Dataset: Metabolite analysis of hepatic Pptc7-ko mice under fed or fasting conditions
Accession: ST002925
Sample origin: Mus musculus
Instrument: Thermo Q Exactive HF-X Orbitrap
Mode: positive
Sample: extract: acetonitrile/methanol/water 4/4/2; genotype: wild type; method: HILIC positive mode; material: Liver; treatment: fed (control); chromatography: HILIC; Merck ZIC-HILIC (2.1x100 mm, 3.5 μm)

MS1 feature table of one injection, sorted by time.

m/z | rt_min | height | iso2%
768.5877 | 7.09 | 1.7e6 | -
815.6313 | 7.09 | 1.4e6 | -
820.6191 | 7.09 | 5.5e5 | -
166.0261 | 7.09 | 4.5e5 | -
128.1433 | 7.12 | 4.6e5 | -
276.1914 | 7.12 | 3.4e5 | -
820.5218 | 7.14 | 2.2e6 | -
794.0606 | 7.14 | 6.1e5 | -
414.2144 | 7.14 | 3.8e5 | -
770.5680 | 7.14 | 4.0e6 | -
800.6163 | 7.14 | 2.3e6 | -
763.7106 | 7.14 | 1.9e6 | -
822.5361 | 7.14 | 1.4e6 | -
824.5524 | 7.14 | 1.4e6 | -
764.5945 | 7.14 | 8.0e5 | -
603.5327 | 7.14 | 7.7e5 | -
747.6056 | 7.14 | 5.3e5 | -
132.0476 | 7.15 | 2.0e6 | -
759.9291 | 7.16 | 8.0e5 | -
305.3027 | 7.16 | 6.6e5 | -
124.9998 | 7.16 | 5.5e5 | -
794.5065 | 7.16 | 5.4e5 | -
122.0964 | 7.16 | 4.9e5 | -
240.1015 | 7.16 | 4.2e5 | -
98.9844 | 7.16 | 3.5e5 | -
88.1125 | 7.17 | 1.4e6 | -
575.5026 | 7.17 | 1.4e6 | -
140.0105 | 7.17 | 7.9e5 | -
148.0424 | 7.17 | 5.1e5 | -
746.5679 | 7.18 | 3.4e6 | 17
744.5875 | 7.18 | 6.1e5 | -
704.5201 | 7.18 | 4.6e5 | -
746.6046 | 7.19 | 1.3e6 | -
752.5246 | 7.19 | 1.1e6 | -
862.5521 | 7.19 | 1.0e6 | -
782.0583 | 7.19 | 7.6e5 | -
770.0617 | 7.19 | 7.5e5 | -
836.5453 | 7.19 | 7.3e5 | -
837.5457 | 7.19 | 6.5e5 | -
766.5333 | 7.19 | 5.8e5 | -
770.5072 | 7.19 | 5.1e5 | -
303.1991 | 7.19 | 4.6e5 | -
774.5621 | 7.19 | 4.4e5 | -
526.4309 | 7.19 | 4.3e5 | -
718.5378 | 7.19 | 4.0e5 | -
188.0559 | 7.20 | 3.1e6 | -
138.0426 | 7.20 | 5.5e5 | -
191.1248 | 7.20 | 4.5e5 | -
178.0720 | 7.21 | 1.0e6 | -
112.1122 | 7.21 | 1.0e6 | -
781.0517 | 7.21 | 8.8e5 | -
131.0814 | 7.21 | 8.5e5 | -
720.5526 | 7.21 | 6.8e5 | -
720.5894 | 7.21 | 5.0e5 | -
502.2924 | 7.21 | 4.1e5 | -
334.2944 | 7.21 | 3.4e5 | -
101.1076 | 7.21 | 3.1e5 | -
865.5269 | 7.22 | 2.6e6 | -
307.0433 | 7.22 | 1.8e6 | -
706.5359 | 7.22 | 1.4e6 | -
332.0959 | 7.22 | 1.2e6 | -
262.1910 | 7.22 | 7.2e5 | -
805.0511 | 7.22 | 6.4e5 | -
462.2664 | 7.22 | 6.0e5 | -
794.0604 | 7.22 | 5.1e5 | -
881.5015 | 7.22 | 4.5e5 | -
793.0518 | 7.22 | 4.3e5 | -
166.1337 | 7.22 | 4.2e5 | -
728.5198 | 7.22 | 4.1e5 | -
74.0606 | 7.22 | 3.9e5 | -
708.5109 | 7.22 | 3.3e5 | -
288.2527 | 7.23 | 1.1e6 | -
288.2891 | 7.23 | 9.1e5 | -
415.2104 | 7.23 | 7.2e5 | -
313.2842 | 7.23 | 5.9e5 | -
114.0915 | 7.23 | 4.1e5 | -
230.1859 | 7.23 | 4.0e5 | -
607.3900 | 7.23 | 3.2e5 | -
124.0869 | 7.24 | 3.6e6 | -
156.1017 | 7.24 | 2.8e6 | -
186.1850 | 7.24 | 2.5e6 | -
188.1100 | 7.24 | 1.0e6 | -
274.1831 | 7.24 | 4.0e5 | -
290.2684 | 7.24 | 3.9e5 | -
117.1105 | 7.24 | 3.7e5 | -
90.0918 | 7.24 | 3.7e5 | -
90.0554 | 7.24 | 3.6e5 | -
102.0916 | 7.25 | 4.0e6 | -
158.1537 | 7.25 | 2.7e6 | -
274.2735 | 7.25 | 2.4e6 | -
376.2587 | 7.25 | 2.3e6 | -
246.1889 | 7.25 | 2.0e6 | -
685.4349 | 7.25 | 1.4e6 | -
866.5314 | 7.25 | 1.3e6 | -
221.1695 | 7.25 | 1.2e6 | -
913.5275 | 7.25 | 1.1e6 | -
889.5266 | 7.25 | 8.0e5 | -
244.2631 | 7.25 | 8.0e5 | -
681.4835 | 7.25 | 5.8e5 | -
893.5574 | 7.25 | 5.6e5 | -
